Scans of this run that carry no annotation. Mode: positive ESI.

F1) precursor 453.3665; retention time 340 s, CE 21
strong (>30%): 203.0849 61.0842 60.0808
medium (5-30%): 406.2092 366.4270 306.0585 297.0402 294.0292 185.9667 58.0758

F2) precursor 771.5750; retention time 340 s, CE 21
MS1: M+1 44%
strong (>30%): 415.2697 414.2702 413.2655
medium (5-30%): 714.4434 589.1635 457.7198 428.3679 184.0736 182.1532 99.0968

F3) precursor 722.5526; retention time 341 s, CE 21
strong (>30%): 184.0732
medium (5-30%): 652.8904 510.3929 284.7478 243.2980

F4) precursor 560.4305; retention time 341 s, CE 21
strong (>30%): 527.0902 413.2677 202.0655 170.1539 158.9643 93.1112
medium (5-30%): 522.2805 299.9716 93.1075 78.9113 67.0093

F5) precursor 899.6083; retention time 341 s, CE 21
strong (>30%): 899.6100 822.1327 413.2661 366.3858 312.7169 296.8102 202.0887

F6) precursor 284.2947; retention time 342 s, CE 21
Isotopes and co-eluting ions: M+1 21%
strong (>30%): 284.2945

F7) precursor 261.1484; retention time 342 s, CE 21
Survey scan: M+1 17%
strong (>30%): 261.1470 149.0233

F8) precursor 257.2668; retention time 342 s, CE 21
strong (>30%): 257.2667
weak (<5%): 196.0047 195.0119 88.0756 85.0302

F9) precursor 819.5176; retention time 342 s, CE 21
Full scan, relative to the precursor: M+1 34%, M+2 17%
strong (>30%): 431.2388 413.2667 184.0730
medium (5-30%): 734.6102 415.6692 395.4423 311.3594 110.1378 85.9725

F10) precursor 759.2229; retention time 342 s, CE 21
strong (>30%): 759.2226
medium (5-30%): 430.0894 429.0878 415.0369 359.0293 355.0705 300.0631 299.0612 281.0512 184.0733
weak (<5%): 504.1084 416.0383 360.0299 282.0508

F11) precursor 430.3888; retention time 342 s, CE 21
strong (>30%): 430.3893 158.9640 60.0808
medium (5-30%): 324.6544 311.2947 278.2909 98.9842 91.8658 64.9773

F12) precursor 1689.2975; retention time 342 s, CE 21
strong (>30%): 1229.2244 1076.3998 802.5241 695.6090 612.5074 336.9053 281.8048 281.3223 238.7201 234.5506 165.8493 159.5636 155.1094

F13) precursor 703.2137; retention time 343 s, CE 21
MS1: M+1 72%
strong (>30%): 703.2151 668.1775 446.1215 430.0903 372.1038 371.1023 356.0702 355.0699 203.0850 184.0738
medium (5-30%): 360.0277 359.0287 224.0652 223.0638

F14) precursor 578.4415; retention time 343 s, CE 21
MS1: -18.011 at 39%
strong (>30%): 560.4054 203.0852 184.0732 104.1071
medium (5-30%): 332.1951 217.9074 118.8758

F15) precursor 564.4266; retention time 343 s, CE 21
strong (>30%): 437.0580 371.7843 335.8394 275.1075 181.9453 71.9890

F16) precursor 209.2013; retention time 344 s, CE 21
strong (>30%): 209.2011
medium (5-30%): 149.0233
weak (<5%): 167.0341

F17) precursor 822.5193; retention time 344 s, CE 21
strong (>30%): 822.5084 414.2704 397.4322 372.1587 262.7421 202.0887 184.0731 141.9896 135.9704

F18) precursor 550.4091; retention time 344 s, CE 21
strong (>30%): 521.9979 514.4108 414.2679 355.1285 238.9681 222.2549 184.0732 160.0686 155.0503 104.0643 83.0125 80.9479

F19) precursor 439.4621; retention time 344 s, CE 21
strong (>30%): 391.3614 215.7466 74.0965 72.0134 58.0350

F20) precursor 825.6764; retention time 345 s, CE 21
strong (>30%): 825.6742 808.6536 541.3939 175.1324 117.0910
medium (5-30%): 781.3971 487.4999 258.0190 233.1770 142.9488

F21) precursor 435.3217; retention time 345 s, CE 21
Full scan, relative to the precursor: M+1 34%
strong (>30%): 337.9619 321.3148 164.9206 138.9883 99.8999 84.0099

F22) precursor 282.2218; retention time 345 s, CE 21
strong (>30%): 282.2215
weak (<5%): 220.0360 199.0855 51.0513

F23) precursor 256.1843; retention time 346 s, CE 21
strong (>30%): 256.1842
medium (5-30%): 194.0092
weak (<5%): 88.0757

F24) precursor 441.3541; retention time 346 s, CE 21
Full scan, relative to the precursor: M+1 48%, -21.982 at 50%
strong (>30%): 441.3546

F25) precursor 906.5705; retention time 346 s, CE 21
strong (>30%): 906.5727 443.1695
medium (5-30%): 609.2326 591.2231 563.2283 555.2937 499.2319 219.1745
weak (<5%): 647.2870 611.3569 429.0893 413.2654 355.0707 221.0849

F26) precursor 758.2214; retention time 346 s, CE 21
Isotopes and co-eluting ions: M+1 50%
strong (>30%): 184.0733
medium (5-30%): 576.0983 505.1059 429.0873 417.0328 361.0257 357.0672 343.0185 300.0629 299.0623 281.0514 191.7679 188.0688 149.0448

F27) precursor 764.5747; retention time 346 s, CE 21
strong (>30%): 764.5773 102.1277
medium (5-30%): 671.8190 643.0635 602.7789 549.1893 492.2027 413.2658 184.0735 91.0577

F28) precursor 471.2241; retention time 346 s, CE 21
strong (>30%): 413.2662 80.9479
medium (5-30%): 471.2247 413.1327 305.6947 305.3368 143.9408 120.1330 64.9866 59.0889

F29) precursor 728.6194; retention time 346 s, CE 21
strong (>30%): 718.5545 683.5417 230.9668 102.9157 96.9355 89.0596

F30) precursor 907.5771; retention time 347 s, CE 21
strong (>30%): 907.5768
medium (5-30%): 610.2357 609.2317 592.2248 591.2196 564.2297 556.2972 444.1721 443.1698
weak (<5%): 648.2969 563.2264 500.2361 499.2333 432.2119

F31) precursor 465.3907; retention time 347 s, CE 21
strong (>30%): 74.0964
medium (5-30%): 75.0998

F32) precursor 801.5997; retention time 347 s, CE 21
strong (>30%): 520.3025 413.2671 411.2505 376.7872 296.7084 184.0739
medium (5-30%): 301.2531

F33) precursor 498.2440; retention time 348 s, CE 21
strong (>30%): 413.2661
medium (5-30%): 386.3748 135.1299 129.0431 93.1200 93.0082

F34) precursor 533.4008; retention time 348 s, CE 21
strong (>30%): 413.2669 142.1229
medium (5-30%): 481.5357 395.8436 334.8799 183.2227 153.1895 115.0233 108.9450 77.9143

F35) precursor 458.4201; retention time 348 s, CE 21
strong (>30%): 410.4544 308.9171 232.8478 202.0887 113.8624 88.1122 55.9714 53.0719

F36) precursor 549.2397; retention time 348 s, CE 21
strong (>30%): 413.2665
medium (5-30%): 479.6646 333.1843 320.8768 304.9843 160.1960 119.0883 96.9247 64.9820 62.9041 60.0220

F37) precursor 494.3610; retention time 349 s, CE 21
strong (>30%): 494.3607 103.1310 102.1277
medium (5-30%): 340.3577 322.3472
weak (<5%): 202.0888

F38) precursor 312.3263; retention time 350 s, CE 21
strong (>30%): 312.3259
weak (<5%): 234.9002 207.1850 165.8784 122.9734 106.0389

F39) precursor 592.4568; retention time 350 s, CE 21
strong (>30%): 493.2175 411.3206 300.7961 297.8937 225.8790 202.0888 124.9790

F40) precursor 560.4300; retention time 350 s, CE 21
strong (>30%): 424.8994 423.1500 349.8290 342.1608 288.9207 170.1542 158.9641 128.8786 108.0556

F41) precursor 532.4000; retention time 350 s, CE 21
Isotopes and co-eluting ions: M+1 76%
strong (>30%): 142.1224
medium (5-30%): 433.2431 413.2663 136.0152

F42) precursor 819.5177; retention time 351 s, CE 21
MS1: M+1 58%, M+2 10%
strong (>30%): 429.2391
medium (5-30%): 622.0321 537.7535 383.7729 347.1656 324.3243 184.0733 125.9290

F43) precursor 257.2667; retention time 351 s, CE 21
strong (>30%): 257.2668
weak (<5%): 252.8062 195.0128 159.0046 110.8651 101.0495 89.1031 68.9356

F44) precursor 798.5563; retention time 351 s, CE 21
strong (>30%): 798.5644 184.0735
medium (5-30%): 359.4542 118.8917 117.3589

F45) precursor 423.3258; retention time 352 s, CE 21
strong (>30%): 423.3255
medium (5-30%): 149.0234
weak (<5%): 409.1827 392.2884 377.1635 292.8757 238.9036 175.0336 84.0239 81.9226 77.9541

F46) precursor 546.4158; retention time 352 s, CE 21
strong (>30%): 156.1383
medium (5-30%): 312.3785 225.8462 94.0072 64.9776 60.0089 59.0808

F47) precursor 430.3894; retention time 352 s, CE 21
strong (>30%): 430.3884 158.9641 60.0807
medium (5-30%): 311.2952 254.0597 79.9771 78.8795 64.9775 64.8863

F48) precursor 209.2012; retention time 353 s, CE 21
strong (>30%): 209.2012 149.0233
weak (<5%): 191.0704 167.0341

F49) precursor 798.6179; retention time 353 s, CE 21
strong (>30%): 339.2588 184.0735
medium (5-30%): 269.7412 258.2571 221.8750 157.1021

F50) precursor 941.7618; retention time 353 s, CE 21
strong (>30%): 657.4769 237.4983 203.2964 167.1161 138.3638 127.7671 117.0908 100.5293

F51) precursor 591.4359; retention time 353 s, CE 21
strong (>30%): 375.9377 354.2835 309.2773 193.1242 121.9914 112.0760 111.0828 102.1277

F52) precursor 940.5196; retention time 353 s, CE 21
strong (>30%): 846.8360 443.2271 414.2697 413.2645 382.8443 370.9974

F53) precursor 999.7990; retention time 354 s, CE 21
strong (>30%): 999.7999 982.7742 715.5202 607.2450 175.1324 117.0911
medium (5-30%): 991.6553 114.9838

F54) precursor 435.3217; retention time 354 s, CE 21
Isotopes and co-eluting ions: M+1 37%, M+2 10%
strong (>30%): 435.3214 307.1603 237.0751 154.8583 120.0639 64.9804

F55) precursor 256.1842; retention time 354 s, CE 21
strong (>30%): 256.1841
medium (5-30%): 194.0092

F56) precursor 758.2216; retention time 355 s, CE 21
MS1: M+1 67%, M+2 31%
strong (>30%): 758.2214 184.0733
medium (5-30%): 503.1080 429.0887 415.0370 413.2654 359.0289 355.0700 341.0186 299.0618 281.0508 239.0956 221.0848 149.0448

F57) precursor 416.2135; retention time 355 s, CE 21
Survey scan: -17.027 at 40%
strong (>30%): 399.1856 299.0611 297.0822 281.0502 231.8521 179.1693 148.0811 91.0571 70.8866

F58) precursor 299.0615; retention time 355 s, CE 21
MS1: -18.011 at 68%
strong (>30%): 299.0617 283.0486 281.0512 203.0855

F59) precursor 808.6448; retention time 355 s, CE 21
strong (>30%): 184.0736
medium (5-30%): 460.0848 437.9138 415.2724 302.3365 276.0639 183.8248 103.9223

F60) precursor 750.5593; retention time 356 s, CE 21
strong (>30%): 750.5629 413.2657 184.0733 88.1120
weak (<5%): 580.1434 185.0766 184.8254 141.1188 87.0102

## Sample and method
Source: Homo sapiens; human cytomegalovirus
Acquired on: Thermo Orbitrap Exploris 240
Study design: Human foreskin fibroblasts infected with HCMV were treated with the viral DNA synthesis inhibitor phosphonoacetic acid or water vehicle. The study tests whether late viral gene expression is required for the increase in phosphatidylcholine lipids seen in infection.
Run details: material: cultured primary fibroblast cells; time: 72 hours post infection; strain: primary human foreskin fibroblasts (HFF); treatment: HCMV infection with vehicle (water); method: positive mode, reversed phase C18
Data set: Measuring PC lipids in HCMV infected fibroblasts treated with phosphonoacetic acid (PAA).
